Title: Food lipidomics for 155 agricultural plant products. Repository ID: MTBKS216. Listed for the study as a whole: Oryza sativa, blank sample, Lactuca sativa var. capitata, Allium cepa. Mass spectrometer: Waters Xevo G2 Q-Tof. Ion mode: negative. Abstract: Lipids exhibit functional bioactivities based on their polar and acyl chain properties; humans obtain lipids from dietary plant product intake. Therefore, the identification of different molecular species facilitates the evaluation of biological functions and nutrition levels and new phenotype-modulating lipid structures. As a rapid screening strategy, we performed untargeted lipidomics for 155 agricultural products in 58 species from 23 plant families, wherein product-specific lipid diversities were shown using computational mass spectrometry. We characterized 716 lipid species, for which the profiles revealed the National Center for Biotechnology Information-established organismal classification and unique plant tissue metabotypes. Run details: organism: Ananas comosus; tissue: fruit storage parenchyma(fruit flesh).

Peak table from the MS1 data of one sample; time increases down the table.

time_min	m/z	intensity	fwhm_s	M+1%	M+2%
5.25	1419.847	2.0e2	3	-	-
5.25	831.592	4.4e2	2	-	-
5.25	960.622	2.3e2	3	-	-
5.26	998.704	5.9e2	2	-	-
5.26	804.582	4.9e2	3	-	-
5.26	320.715	4.3e2	3	-	-
5.26	931.675	2.1e2	4	-	-
5.26	977.690	5.3e2	1	-	-
5.26	696.482	3.8e2	2	-	-
5.26	1394.832	3.3e2	2	-	-
5.26	1046.717	2.6e2	2	-	-
5.26	691.423	2.4e2	3	-	-
5.26	701.509	2.2e2	2	-	-
5.26	123.058	2.2e2	3	-	-
5.26	796.584	5.1e2	5	-	-
5.26	928.683	3.6e2	2	-	-
5.26	804.563	2.6e2	3	-	-
5.26	962.614	2.6e2	4	-	-
5.27	1020.516	6.0e2	2	-	-
5.27	1022.531	5.2e2	3	-	-
5.27	938.538	4.5e2	1	-	-
5.27	106.040	2.0e2	5	-	-
5.27	805.579	2.0e2	3	-	-
5.28	700.488	6.1e2	3	-	-
5.28	191.022	3.4e2	3	-	-
5.28	846.607	3.3e2	1	-	-
5.28	1001.675	3.0e2	2	-	-
5.28	324.714	2.9e2	3	-	-
5.28	928.701	2.5e2	2	-	-
5.29	902.683	5.1e2	2	-	-
5.29	696.471	4.7e2	3	-	-
5.29	191.017	3.9e2	4	-	-
5.29	322.714	3.8e2	2	-	-
5.29	1026.664	3.6e2	3	-	-
5.29	844.595	6.8e2	3	58	-
5.29	142.883	5.2e2	5	-	-
5.29	1005.664	3.3e2	2	-	-
5.29	956.676	3.0e2	2	-	-
5.29	677.922	2.2e2	2	-	-
5.30	144.922	2.5e2	4	-	-
5.31	907.677	5.4e2	2	-	-
5.31	736.483	2.4e2	4	-	-
5.31	1007.702	6.0e2	5	-	-
5.31	960.605	2.8e2	2	-	-
5.32	116.922	3.7e2	1	-	-
5.32	1046.712	2.6e2	2	-	-
5.32	942.660	2.0e2	3	-	-
5.32	670.449	3.8e2	7	-	-
5.32	758.458	2.3e2	2	-	-
5.33	1008.713	4.2e2	3	-	-
5.33	320.717	6.0e2	6	-	-
5.33	115.003	5.4e2	4	-	-
5.33	843.591	4.3e2	2	-	-
5.34	299.201	4.0e2	2	-	-
5.34	134.036	2.3e2	1	-	-
5.34	324.708	1.9e2	3	-	-
5.34	1045.708	4.0e2	3	-	-
5.34	1064.747	3.2e2	5	-	-
5.35	693.449	3.4e2	2	-	-
5.35	845.595	4.4e2	2	-	-
5.35	116.929	3.9e2	2	-	-
5.35	144.882	4.9e2	6	-	-
5.35	1230.804	3.1e2	1	-	-
5.35	694.458	2.7e2	2	-	-
5.35	137.009	2.0e2	2	-	-
5.36	772.584	7.0e2	6	-	-
5.36	101.933	4.1e2	3	-	-
5.36	134.897	3.2e2	2	-	-
5.36	159.976	2.8e2	4	-	-
5.37	845.609	4.6e2	2	-	-
5.37	134.035	2.8e2	2	-	-
5.37	322.715	5.9e2	4	-	-
5.37	698.482	3.2e2	3	-	-
5.38	499.414	4.6e2	3	-	-
5.38	762.481	3.3e2	3	-	-
5.38	736.463	3.1e2	3	-	-
5.38	499.423	6.2e2	2	-	-
5.38	191.019	4.7e2	2	-	-
5.38	693.440	4.2e2	1	-	-
5.38	773.581	2.8e2	5	-	-
5.38	500.410	2.0e2	2	-	-
5.38	756.442	1.9e2	3	-	-
5.38	804.565	3.0e2	2	-	-
5.39	219.845	4.6e2	3	-	-
5.39	769.376	2.5e2	2	-	-
5.40	197.808	4.1e2	8	-	-
5.40	182.837	2.4e2	4	-	-
5.41	693.452	4.8e2	2	62	-
5.41	856.585	5.5e2	3	-	-
5.41	869.619	4.8e2	3	-	-
5.41	136.049	3.7e2	4	-	-
5.41	892.596	3.2e2	2	-	-
5.41	805.586	2.0e2	4	-	-
5.42	928.586	2.0e2	1	-	-
5.42	672.469	6.5e2	4	-	-
5.42	882.617	5.8e2	3	-	-
5.42	830.596	3.7e2	3	-	-
5.42	159.978	3.6e2	5	-	-
5.43	699.636	6.8e2	4	-	-
5.43	985.647	6.4e2	4	-	-
